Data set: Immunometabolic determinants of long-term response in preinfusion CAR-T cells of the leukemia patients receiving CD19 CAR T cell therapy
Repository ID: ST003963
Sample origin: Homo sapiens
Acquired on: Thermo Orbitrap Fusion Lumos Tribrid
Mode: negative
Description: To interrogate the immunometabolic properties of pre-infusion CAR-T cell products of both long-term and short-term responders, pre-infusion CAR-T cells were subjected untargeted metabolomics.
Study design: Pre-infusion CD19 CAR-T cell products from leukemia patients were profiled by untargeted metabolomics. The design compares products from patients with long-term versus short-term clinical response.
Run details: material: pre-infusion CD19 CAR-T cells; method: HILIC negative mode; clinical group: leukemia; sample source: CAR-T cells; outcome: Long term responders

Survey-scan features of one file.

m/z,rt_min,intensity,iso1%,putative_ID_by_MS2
89.8136,6.98,4.6e5,-,
619.0204,6.98,4.1e5,-,
526.9881,6.98,3.5e5,-,
199.0230,6.98,3.3e5,-,
608.9914,6.98,3.0e5,-,
551.0325,6.99,3.8e7,14,
633.0362,6.99,2.1e7,19,
715.0397,6.99,1.5e7,19,
127.0013,6.99,3.3e6,4,
118.9695,6.99,7.4e5,-,
701.0237,6.99,3.6e5,-,
282.9753,6.99,3.1e5,-,
364.9787,6.99,3.1e5,-,
134.0472,7.01,8.3e5,-,C5H5N5 [M-H]-
202.0900,7.02,4.1e6,-,
202.0581,7.02,8.1e5,-,
157.0118,7.02,4.0e5,-,
116.0254,7.02,3.0e5,-,
201.6872,7.03,4.6e5,-,
303.0074,7.03,4.3e5,-,
141.0106,7.05,9.4e5,-,
119.0350,7.07,6.2e5,-,
202.0550,7.08,3.4e5,-,
85.0043,7.13,5.0e5,-,
121.0444,7.14,9.2e5,5,
119.0170,7.14,8.0e5,5,
221.0306,7.14,7.9e5,4,
221.0042,7.15,7.3e5,-,
225.0293,7.15,4.0e5,7,
143.9913,7.15,3.7e5,-,
85.0043,7.18,6.0e5,-,
124.1219,7.22,5.5e5,-,
151.0708,7.23,1.1e6,-,
75.0089,7.23,7.3e5,-,
173.0527,7.23,3.4e5,-,
202.0644,7.26,7.2e5,-,
85.0043,7.26,6.3e5,-,
202.0897,7.26,5.5e5,-,
483.1006,7.26,3.7e5,16,
111.0200,7.27,3.0e5,-,
85.0043,7.30,6.3e5,-,
89.0244,7.35,6.8e5,-,C3H5O3-
319.0944,7.36,3.7e6,10,
117.0194,7.36,2.9e6,4,C4H5O4-
85.0043,7.36,6.9e5,-,C2HN2O2-
401.0975,7.36,6.1e5,13,
73.0295,7.36,3.6e5,-,
237.0912,7.37,3.1e7,9,
322.0690,7.37,6.4e5,-,
497.1720,7.37,5.7e5,20,
287.9941,7.37,5.3e5,-,
111.0200,7.38,3.1e5,-,C4H3N2O2-
75.0087,7.40,1.1e6,-,
112.9856,7.41,1.3e6,-,
124.1220,7.42,4.4e5,-,
146.9660,7.44,4.7e5,-,
111.0201,7.54,3.0e5,-,C4H3N2O2-
119.0170,7.64,5.5e5,-,
94.9806,7.64,4.2e5,-,
254.9609,7.64,4.1e5,-,
111.0201,7.67,2.9e5,-,
255.2328,7.75,5.6e5,16,
283.2641,7.75,4.8e5,20,
117.0194,7.77,1.8e6,-,C4H5O4-
314.9278,7.78,3.9e5,18,
112.9993,7.78,2.9e5,-,
193.0653,7.81,3.1e5,7,
94.9806,7.83,4.2e5,-,
111.0200,7.84,3.1e5,-,
155.0018,7.86,8.7e5,-,
347.0750,7.86,4.4e5,-,
89.0244,7.89,6.2e5,-,
94.9806,7.91,3.8e5,-,
245.0429,7.92,3.2e5,8,C6H14O8P-
124.1219,7.92,3.1e5,-,
377.0852,7.94,1.9e6,13,
341.1086,7.95,1.1e7,14,
401.1297,7.95,2.0e6,16,
423.1120,7.95,6.9e5,16,
119.0350,7.95,5.4e5,-,
119.0170,7.95,5.2e5,-,
483.1328,7.95,4.7e5,19,
85.0043,7.96,5.9e5,-,
202.0643,7.96,3.8e5,-,
112.9992,7.96,3.0e5,-,
89.0244,7.98,6.9e5,-,
404.1042,8.00,1.6e6,-,
379.0825,8.00,5.5e5,-,
111.0200,8.02,3.2e5,-,C4H3N2O2-
112.9992,8.07,3.0e5,-,
371.1193,8.07,2.9e5,-,C13H23O12-
112.9992,8.12,3.0e5,-,
89.0244,8.21,7.5e5,-,C3H5O3-
112.9992,8.21,3.1e5,-,
242.0798,8.23,6.4e5,7,C7H17NO6P-
316.1166,8.23,4.6e5,-,
154.9474,8.24,6.6e5,-,
145.0619,8.24,6.4e5,6,
196.9946,8.24,5.5e5,-,
111.0200,8.24,3.1e5,-,C4H3N2O2-
112.9993,8.28,3.1e5,-,
233.9241,8.29,3.8e5,-,
232.9246,8.30,2.7e6,-,
172.9579,8.30,2.6e6,-,
292.8913,8.30,1.0e6,-,
256.9609,8.30,7.4e5,-,
310.9020,8.30,6.4e5,-,
202.0900,8.30,3.0e5,-,
370.8686,8.30,3.0e5,24,
292.9457,8.30,2.9e5,-,
117.0194,8.32,1.4e6,-,C4H5O4-
104.0354,8.32,3.5e5,-,C3H6NO3-
119.0170,8.36,4.3e5,-,
179.0561,8.39,2.8e6,7,
215.0326,8.39,5.8e5,7,
239.0771,8.40,1.9e6,9,C8H15O8-
85.0044,8.40,4.7e5,-,
214.0484,8.44,2.0e6,6,C5H13NO6P-
195.0511,8.46,8.1e5,7,C6H11O7-
111.0201,8.48,3.2e5,-,
117.0194,8.49,1.5e6,-,C4H5O4-
96.9696,8.54,6.3e5,-,
208.9343,8.54,5.7e5,-,
133.0143,8.56,4.0e5,-,C4H5O5-
346.0556,8.57,3.6e6,11,C10H13N5O7P-
78.9590,8.58,4.5e5,-,
101.0245,8.60,3.0e5,-,C4H5O3-
117.0195,8.63,1.1e6,-,
323.0285,8.68,2.8e6,10,
119.0170,8.68,3.8e5,-,
85.0044,8.68,3.7e5,-,
134.0473,8.69,1.5e6,-,Adenine; C5H5N5 [M-H]-
88.0040,8.69,2.9e5,-,
89.0244,8.70,7.7e5,-,C3H5O3-
112.9993,8.70,3.5e5,-,
202.0895,8.70,3.4e5,-,
117.0194,8.77,1.5e6,-,
102.0560,8.77,3.6e5,-,C4H8NO2-
112.9993,8.77,3.2e5,-,
146.0459,8.77,4.3e6,5,
128.0354,8.77,5.6e5,7,
78.9590,8.78,2.9e6,-,
347.0398,8.78,1.3e6,11,Inosine-5'-monophosphate; C10H13N4O8P [M-H]-
252.9243,8.78,3.4e5,-,
174.9470,8.79,1.4e6,-,
234.9137,8.79,4.8e5,-,
178.9728,8.79,3.4e5,-,
254.9133,8.80,1.5e6,-,
202.0932,8.80,7.7e5,-,
202.0612,8.80,5.5e5,-,
138.9708,8.80,3.6e5,-,
202.0964,8.80,3.4e5,-,
202.0993,8.80,3.4e5,-,
201.6832,8.80,3.0e5,-,
96.9697,8.82,1.6e7,-,
78.9591,8.83,1.2e7,-,
96.9697,8.85,2.7e7,0,
194.9468,8.85,1.8e7,0,
78.9591,8.85,1.5e7,0,
176.9360,8.85,1.1e7,0,
292.9235,8.85,3.1e6,0,
414.8463,8.85,1.1e6,6,
334.8798,8.85,1.0e6,5,
202.0644,8.85,9.0e5,-,
202.0899,8.85,8.3e5,-,
306.0767,8.85,6.4e5,11,
229.0119,8.85,6.4e5,5,
198.9183,8.85,6.3e5,-,
412.8827,8.85,6.0e5,-,
236.9028,8.85,6.0e5,-,
512.8231,8.85,4.7e5,7,
202.0931,8.85,4.2e5,-,
278.9496,8.85,3.9e5,-,
158.9255,8.85,3.5e5,-,
89.0245,8.88,6.4e5,-,
216.9284,8.92,1.4e6,-,
314.9055,8.92,1.1e6,-,
119.0351,8.92,3.4e5,-,
85.0044,8.92,3.0e5,-,
78.9591,8.93,9.0e6,-,
96.9698,8.96,9.9e6,-,
78.9591,8.96,5.5e6,-,
132.0304,8.98,3.4e5,5,C4H7NO4 [M-H]-
202.0635,9.01,7.5e5,-,
202.0893,9.01,7.1e5,-,
322.0448,9.01,4.0e5,10,
202.0962,9.01,3.1e5,-,
133.0143,9.02,3.0e5,-,C4H5O5-
362.0510,9.04,1.2e6,9,
202.0900,9.04,6.3e5,-,
202.0931,9.04,4.7e5,-,
336.8874,9.04,3.0e5,-,
78.9591,9.07,3.8e6,-,
202.0645,9.08,7.2e5,-,
259.0224,9.08,3.8e5,-,
75.0088,9.09,1.1e6,-,
111.0201,9.09,3.4e5,-,
112.9993,9.09,3.0e5,5,
357.1038,9.12,2.6e7,14,
195.0450,9.12,6.4e6,7,
191.0199,9.12,3.6e6,6,Citric acid; C6H8O7 [M-H]-
455.0809,9.12,1.9e6,15,
202.0643,9.12,8.0e5,-,
202.0900,9.12,6.6e5,-,
715.2164,9.12,5.4e5,27,
202.0930,9.12,5.1e5,-,
202.0612,9.12,4.6e5,-,
477.0628,9.12,4.5e5,14,
119.0350,9.12,4.3e5,-,
85.0044,9.12,3.1e5,-,
558.0647,9.14,3.0e5,24,C15H22N5O14P2-
513.0863,9.15,3.0e5,17,
154.9752,9.15,5.1e5,-,
96.9696,9.17,3.5e6,-,
89.0244,9.17,5.8e5,-,C3H5O3-
78.9590,9.19,2.5e6,-,
117.0194,9.19,2.1e6,-,
606.0753,9.20,7.8e5,21,
234.9137,9.20,3.5e5,-,
96.9602,9.20,3.4e5,-,
172.9579,9.20,3.1e5,-,
96.9697,9.24,3.4e6,-,H2O4P-
89.0245,9.25,5.8e5,-,C3H5O3-
78.9591,9.25,2.2e6,-,
89.0245,9.30,5.2e5,-,
216.9283,9.30,3.9e5,-,
96.9696,9.35,3.1e6,-,H2O4P-
78.9591,9.36,1.6e6,-,
565.0479,9.37,3.2e5,18,
96.9603,9.38,3.6e6,-,
96.9604,9.40,3.2e6,-,
117.0194,9.42,2.1e6,4,
78.9592,9.45,1.5e6,-,
78.9591,9.49,1.1e6,-,
78.9591,9.59,1.1e6,-,
117.0194,9.65,2.3e6,5,
78.9590,9.65,1.1e6,-,
96.9696,9.75,1.3e6,-,
78.9592,9.76,8.1e5,-,
117.0194,9.88,1.1e6,-,
78.9592,9.88,5.5e5,-,
201.0261,9.91,2.0e6,13,
202.0643,9.95,3.2e5,-,
202.0900,9.96,3.0e5,-,
96.9696,9.98,1.0e6,-,
89.0244,10.01,5.2e5,-,C3H5O3-
96.9696,10.03,1.2e6,-,
202.0900,10.06,3.9e5,-,
78.9590,10.11,9.9e5,-,
119.0350,10.25,3.5e5,-,
195.0450,10.28,1.5e6,-,
191.0198,10.28,9.0e5,7,Citric acid; C6H8O7 [M-H]-
111.0201,10.38,3.1e5,-,
89.0244,10.56,7.1e5,-,C3H5O3-
96.9696,10.59,1.5e6,-,
232.9753,10.60,9.5e5,7,
78.9592,10.62,5.5e5,-,
98.0248,10.62,4.1e5,-,
141.0172,10.69,6.2e5,-,
75.0088,10.70,1.4e6,-,
117.0194,10.71,3.0e6,5,
96.9697,10.71,1.3e6,-,
89.0245,10.71,7.8e5,-,C3H5O3-
73.0295,10.71,4.0e5,-,
117.0194,10.75,3.1e6,-,
96.9697,10.75,9.4e5,-,
133.0144,10.75,3.3e5,5,C4H5O5-
75.0088,10.76,1.4e6,-,
85.0044,10.79,3.4e5,-,
75.0088,10.88,1.1e6,-,
89.0245,10.93,8.3e5,-,C3H5O3-
111.0201,11.02,4.1e5,-,C4H3N2O2-
96.9696,11.07,1.1e6,-,
112.9993,11.15,3.1e5,-,
112.9993,11.19,3.0e5,-,
112.9993,11.34,3.4e5,-,
232.9754,11.46,1.4e6,-,
217.0029,11.46,1.3e6,7,
141.0170,11.47,1.3e6,-,C4H6NaO4-
119.0350,11.53,4.1e5,-,
75.0088,11.61,9.7e5,-,
117.0194,11.65,1.4e6,-,
98.0248,11.66,3.6e5,5,
111.0201,11.67,4.8e5,5,C4H3N2O2-
112.9993,11.67,3.7e5,-,
134.0473,11.67,1.9e6,6,Adenine; C5H5N5 [M-H]-
83.0251,11.68,3.3e5,4,C3H3N2O-
88.0041,11.68,3.0e5,-,
89.0245,11.69,1.1e6,-,
106.0412,11.69,7.5e5,-,C5H4N3-
109.0409,11.69,3.5e5,-,C5H5N2O-
75.0088,11.84,8.2e5,-,
106.0412,11.86,1.0e6,5,C5H4N3-
89.0245,11.86,9.0e5,-,
109.0409,11.86,3.2e5,6,C5H5N2O-
89.0245,11.91,8.7e5,-,
112.9993,11.91,3.2e5,-,
141.0172,11.97,7.5e5,-,C4H6NaO4-
112.9857,12.03,1.3e6,-,
117.0194,12.09,4.9e5,-,
155.0019,12.31,6.0e5,-,
119.0171,12.31,2.9e5,-,
155.0018,12.36,6.0e5,-,
112.9856,13.02,3.4e6,-,
112.9858,13.18,3.7e6,-,
141.0170,13.26,7.1e5,-,
94.9806,13.43,3.0e5,-,
112.9857,13.46,4.5e6,-,
112.9856,13.51,4.7e6,-,
75.0087,13.68,3.3e5,-,
112.9856,14.30,5.9e6,-,
135.9451,14.37,3.9e5,-,
135.9451,14.42,4.3e5,-,
135.9451,14.59,4.6e5,3,
75.0087,14.62,3.0e5,-,
135.9451,14.66,4.7e5,-,
85.0043,14.95,1.2e6,-,C2HN2O2-
112.9857,14.97,6.8e6,-,
